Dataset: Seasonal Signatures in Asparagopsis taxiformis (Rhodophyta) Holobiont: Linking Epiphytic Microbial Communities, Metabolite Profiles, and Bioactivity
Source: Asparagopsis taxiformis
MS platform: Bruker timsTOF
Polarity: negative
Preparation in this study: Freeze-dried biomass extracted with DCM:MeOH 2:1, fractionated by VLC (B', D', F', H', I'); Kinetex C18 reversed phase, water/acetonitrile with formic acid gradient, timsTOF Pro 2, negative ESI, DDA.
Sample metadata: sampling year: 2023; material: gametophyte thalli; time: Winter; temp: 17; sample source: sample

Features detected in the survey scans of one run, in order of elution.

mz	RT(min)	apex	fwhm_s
533.407	8.08	9.1e3	9
627.297	8.08	6.3e3	5
277.218	8.10	9.7e3	7
810.741	8.10	5.7e3	6
250.145	8.13	9.7e3	5
307.229	8.25	8.3e3	5
205.160	8.28	2.4e5	7
722.571	8.28	2.4e4	6
720.574	8.28	1.7e4	6
658.658	8.28	1.3e4	6
660.656	8.28	1.3e4	6
158.845	8.28	7.0e3	8
718.575	8.28	6.9e3	6
726.567	8.28	6.5e3	6
656.659	8.28	6.3e3	8
662.655	8.28	5.8e3	6
301.161	8.30	8.9e4	7
253.218	8.35	1.7e5	10
229.160	8.45	3.8e4	7
281.249	8.45	1.1e4	14
303.234	8.47	2.2e4	7
241.218	8.51	1.1e5	8
301.161	8.53	7.4e4	6
353.307	8.55	2.0e4	6
279.233	8.57	3.0e4	6
484.307	8.66	6.1e3	5
305.198	8.76	4.3e4	38
352.323	8.78	2.0e4	5
412.344	8.78	1.3e4	5
267.234	8.80	3.0e4	9
351.291	8.80	8.9e3	8
534.303	8.80	6.0e3	5
379.071	8.82	1.3e4	5
305.250	8.87	6.9e3	7
725.214	8.91	8.7e3	20
455.354	8.93	1.2e4	11
350.308	8.97	6.2e3	17
255.234	8.99	1.6e6	6
585.529	8.99	2.1e4	8
323.221	8.99	6.5e3	8
295.226	8.99	5.7e3	6
739.230	9.06	8.0e3	16
690.285	9.08	1.6e4	36
477.359	9.13	7.7e3	6
405.223	9.15	7.5e4	8
281.249	9.18	3.3e5	8
611.545	9.18	6.3e3	8
434.247	9.20	1.1e4	7
470.224	9.20	1.1e4	5
468.226	9.20	8.5e3	7
126.922	9.20	8.0e3	9
478.254	9.20	7.9e3	7
492.270	9.20	6.6e3	7
494.269	9.20	6.3e3	7
295.265	9.23	1.5e4	9
432.249	9.23	1.0e4	7
124.925	9.23	7.5e3	9
480.253	9.23	7.2e3	7
603.187	9.23	6.7e3	29
695.313	9.27	9.4e5	5
681.297	9.27	4.2e5	5
700.325	9.27	3.7e4	23
569.226	9.27	2.5e4	19
671.269	9.27	1.2e4	7
415.163	9.27	9.7e3	19
698.298	9.27	9.6e3	7
555.211	9.27	6.8e3	13
680.319	9.27	6.4e3	22
447.135	9.30	1.1e4	7
269.249	9.32	6.9e4	17
407.266	9.40	8.6e4	63
467.287	9.40	2.4e4	55
307.265	9.40	1.2e4	6
617.203	9.42	5.7e3	24
453.272	9.44	2.7e4	38
443.243	9.47	3.7e4	44
583.241	9.47	3.0e4	9
270.253	9.47	1.3e4	9
429.178	9.47	1.0e4	21
409.266	9.49	9.5e3	65
479.375	9.52	1.0e4	5
454.274	9.52	8.6e3	38
284.266	9.52	5.5e3	13
242.177	9.57	3.5e4	12
157.124	9.57	1.8e4	13
658.279	9.60	2.0e4	12
672.294	9.60	1.0e4	12
597.257	9.66	1.6e4	10
395.318	9.66	6.3e3	7
403.265	9.66	5.8e3	5
295.265	9.74	1.0e5	8
509.284	9.80	6.7e3	13
459.327	9.82	1.6e4	15
369.301	9.82	6.8e3	8
505.333	9.82	5.6e3	12
473.283	9.87	1.1e5	7
339.327	9.87	1.2e4	10
611.272	9.87	7.0e3	12
658.278	9.90	4.2e4	10
672.294	9.90	1.8e4	10
